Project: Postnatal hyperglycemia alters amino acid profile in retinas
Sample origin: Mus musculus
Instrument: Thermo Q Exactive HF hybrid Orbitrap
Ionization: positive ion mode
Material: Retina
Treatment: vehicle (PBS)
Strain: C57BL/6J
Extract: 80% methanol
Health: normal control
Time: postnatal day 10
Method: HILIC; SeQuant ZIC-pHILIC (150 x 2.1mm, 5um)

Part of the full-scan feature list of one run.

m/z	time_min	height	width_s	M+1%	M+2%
158.0743	3.02	9.4e4	6	-	-
360.0603	3.02	8.8e4	7	-	-
167.0070	3.02	8.6e4	11	-	-
904.7785	3.02	8.5e4	19	-	-
204.1229	3.02	8.3e4	6	-	-
248.1850	3.02	8.3e4	14	-	-
78.2671	3.02	5.0e4	11	-	-
324.0828	3.04	3.4e5	15	-	-
172.1461	3.04	1.4e5	12	-	-
229.1433	3.04	1.2e5	10	-	-
222.7952	3.04	1.2e5	11	-	-
370.2944	3.04	1.2e5	16	-	-
286.1433	3.04	1.0e5	10	-	-
145.1334	3.04	1.0e5	9	-	-
220.1327	3.04	9.8e4	19	-	-
228.1227	3.04	8.8e4	11	-	-
182.1173	3.04	5.0e4	17	-	-
432.2800	3.07	4.1e5	11	19	-
208.1329	3.07	3.3e5	12	-	-
171.1082	3.07	2.7e5	10	-	-
340.2325	3.07	2.0e5	11	-	-
173.1106	3.07	1.1e5	11	-	-
97.0653	3.07	1.1e5	30	-	-
217.1181	3.07	1.1e5	8	-	-
294.6868	3.07	1.0e5	9	-	-
198.1850	3.07	8.6e4	15	-	-
192.1015	3.07	7.8e4	16	-	-
139.0753	3.07	4.1e4	20	-	-
83.0472	3.07	4.0e4	45	-	-
282.0724	3.09	3.5e5	16	13	-
183.1014	3.09	2.6e5	16	-	-
281.0443	3.09	2.0e5	13	-	-
325.1211	3.09	1.2e5	8	-	-
323.2059	3.09	8.8e4	8	-	-
195.1126	3.09	7.1e4	7	-	-
279.1585	3.09	5.3e4	90	-	-
115.0868	3.09	5.3e4	13	-	-
175.1076	3.09	5.0e4	5	-	-
137.0961	3.09	4.7e4	20	-	-
205.1220	3.09	3.9e4	8	-	-
211.1227	3.11	1.9e5	14	-	-
182.0810	3.11	1.6e5	13	-	-
176.0703	3.11	5.9e4	8	-	-
122.0966	3.11	4.5e4	7	-	-
284.2943	3.11	4.1e4	10	-	-
75.1004	3.11	3.7e4	5	-	-
165.1022	3.11	3.6e4	10	-	-
210.1697	3.14	4.5e5	8	-	-
209.1169	3.14	2.5e5	10	-	-
344.2788	3.14	2.2e5	14	-	-
214.0904	3.14	2.0e5	63	-	-
227.1273	3.14	1.7e5	10	-	-
154.0972	3.14	1.3e5	10	-	-
402.2051	3.14	9.3e4	8	-	-
115.0756	3.14	8.7e4	20	-	-
171.0586	3.14	6.9e4	6	-	-
242.0749	3.14	6.8e4	14	-	-
229.1178	3.14	6.1e4	5	-	-
191.0846	3.14	4.4e4	6	-	-
757.5543	3.14	4.4e4	8	-	-
282.2786	3.14	4.3e4	16	-	-
214.1436	3.14	4.2e4	12	-	-
99.0921	3.16	4.1e5	8	-	-
253.9789	3.16	3.1e5	49	-	-
131.1179	3.16	3.0e5	8	-	-
361.9854	3.16	2.8e5	43	-	-
136.0869	3.16	2.6e5	10	-	-
179.0636	3.16	2.2e5	7	-	-
533.3254	3.16	1.9e5	10	-	-
327.2007	3.16	1.5e5	8	-	-
164.0738	3.16	1.2e5	8	-	-
211.1440	3.16	1.2e5	11	-	-
343.2949	3.16	1.1e5	13	-	-
145.0428	3.16	1.1e5	10	-	-
256.0960	3.16	1.0e5	12	-	-
165.0310	3.16	8.3e4	6	-	-
114.0553	3.16	8.1e4	8	-	-
371.2275	3.16	7.2e4	9	-	-
142.1226	3.16	6.7e4	13	-	-
371.2533	3.16	6.4e4	6	-	-
229.0858	3.16	6.2e4	13	-	-
247.1536	3.16	6.2e4	8	-	-
123.1170	3.16	6.0e4	14	-	-
117.0912	3.16	5.8e4	11	-	-
363.9809	3.16	5.7e4	19	-	-
168.1018	3.16	5.6e4	14	-	-
223.1540	3.16	5.5e4	5	-	-
259.9817	3.16	5.3e4	12	-	-
139.1117	3.16	5.3e4	17	-	-
271.1763	3.16	5.1e4	7	-	-
186.0945	3.16	5.1e4	11	-	-
262.2007	3.16	4.9e4	8	-	-
126.0914	3.16	4.6e4	17	-	-
412.3052	3.16	4.6e4	8	-	-
269.1741	3.16	4.5e4	7	-	-
288.1436	3.16	4.4e4	12	-	-
187.0534	3.16	3.9e4	5	-	-
335.2211	3.18	3.4e5	8	22	-
142.0975	3.18	2.8e5	7	-	-
187.1075	3.18	2.3e5	7	-	-
248.1278	3.18	2.1e5	8	-	-
267.1801	3.18	1.0e5	14	-	-
165.1385	3.18	9.6e4	13	-	-
253.0968	3.18	8.8e4	17	-	-
315.1331	3.18	8.7e4	11	-	-
232.1540	3.18	8.6e4	11	-	-
240.1586	3.18	7.5e4	12	-	-
376.1288	3.18	6.6e4	7	-	-
220.1541	3.18	6.1e4	14	-	-
762.6000	3.18	6.1e4	10	-	-
321.1474	3.18	5.0e4	6	-	-
182.0578	3.18	5.0e4	11	-	-
72.0451	3.18	4.5e4	7	-	-
230.1749	3.20	3.4e5	7	-	-
151.1229	3.20	2.7e5	9	-	-
172.1331	3.20	2.1e5	14	-	-
190.1435	3.20	2.1e5	10	-	-
212.1642	3.20	1.7e5	11	-	-
184.1079	3.20	1.6e5	7	-	-
240.0785	3.20	1.4e5	11	-	-
220.1000	3.20	1.4e5	9	-	-
317.2105	3.20	1.4e5	10	-	-
245.1857	3.20	1.0e5	9	-	-
306.1363	3.20	8.7e4	9	-	-
383.7339	3.20	6.9e4	11	53	-
174.0582	3.20	6.3e4	10	-	-
169.1334	3.20	6.2e4	13	-	-
326.2166	3.20	6.0e4	6	-	-
229.1005	3.20	5.4e4	7	-	-
201.1342	3.20	5.4e4	6	-	-
328.2477	3.20	4.2e4	10	-	-
283.1746	3.23	4.1e5	7	-	-
215.1388	3.23	4.1e5	7	-	-
262.1645	3.23	4.0e5	9	-	-
111.1172	3.23	2.0e5	7	-	-
255.0252	3.23	1.8e5	7	-	-
316.2477	3.23	1.7e5	9	-	-
212.1391	3.23	1.3e5	7	-	-
384.2739	3.23	1.2e5	9	-	-
386.2897	3.23	1.0e5	11	-	-
212.0197	3.23	9.7e4	12	-	-
320.1616	3.23	7.1e4	7	-	-
233.1494	3.23	5.5e4	6	-	-
442.2256	3.23	5.2e4	6	-	-
218.0954	3.23	4.6e4	6	-	-
274.1101	3.23	3.5e4	9	-	-
213.1119	3.26	2.9e5	8	-	-
161.0742	3.26	2.1e5	8	-	-
167.1065	3.26	2.0e5	13	-	-
216.0687	3.26	1.8e5	8	-	-
185.1171	3.26	1.8e5	13	-	-
109.1016	3.26	1.6e5	11	-	-
314.2320	3.26	1.5e5	8	-	-
387.7190	3.26	1.5e5	8	28	-
199.1075	3.26	1.5e5	6	-	-
107.0495	3.26	1.4e5	9	-	-
141.0911	3.26	1.4e5	9	-	-
158.1175	3.26	1.4e5	12	-	-
276.1224	3.26	1.3e5	6	-	-
197.1170	3.26	1.3e5	12	-	-
225.9989	3.26	1.3e5	6	-	-
453.3431	3.26	1.2e5	9	-	-
282.1906	3.26	1.2e5	8	-	-
195.1014	3.26	1.2e5	8	-	-
177.1120	3.26	1.1e5	11	-	-
215.1277	3.26	9.4e4	9	-	-
215.1752	3.26	8.9e4	12	-	-
209.1381	3.26	8.7e4	6	-	-
233.1384	3.26	7.9e4	6	-	-
188.0738	3.26	7.8e4	6	-	-
549.3201	3.26	7.7e4	8	-	-
257.1489	3.26	7.1e4	13	-	-
128.0708	3.26	6.8e4	11	-	-
173.1171	3.26	6.8e4	9	-	-
113.1077	3.26	6.2e4	11	-	-
198.1122	3.26	6.1e4	9	-	-
183.1126	3.26	5.3e4	12	-	-
208.0754	3.26	4.8e4	14	-	-
228.1593	3.26	4.6e4	6	-	-
181.0968	3.26	4.5e4	12	-	-
195.0875	3.26	3.5e4	9	-	-
222.1123	3.28	4.6e5	8	-	-
204.1229	3.28	4.5e5	9	-	-
218.0843	3.28	4.3e5	8	-	-
282.1365	3.28	4.1e5	6	-	-
348.1338	3.28	4.0e5	6	19	-
360.2739	3.28	4.0e5	8	19	-
278.1052	3.28	3.9e5	6	-	-
206.0844	3.28	3.6e5	6	-	-
169.0859	3.28	3.6e5	7	-	-
216.1593	3.28	3.5e5	6	-	-
208.0966	3.28	3.4e5	7	-	-
229.1545	3.28	2.9e5	6	-	-
111.0808	3.28	2.9e5	6	-	-
358.2583	3.28	2.7e5	6	-	-
201.1595	3.28	2.6e5	7	-	-
198.1275	3.28	2.4e5	17	-	-
230.1497	3.28	2.2e5	8	-	-
171.1016	3.28	2.1e5	6	-	-
166.0862	3.28	2.1e5	9	-	-
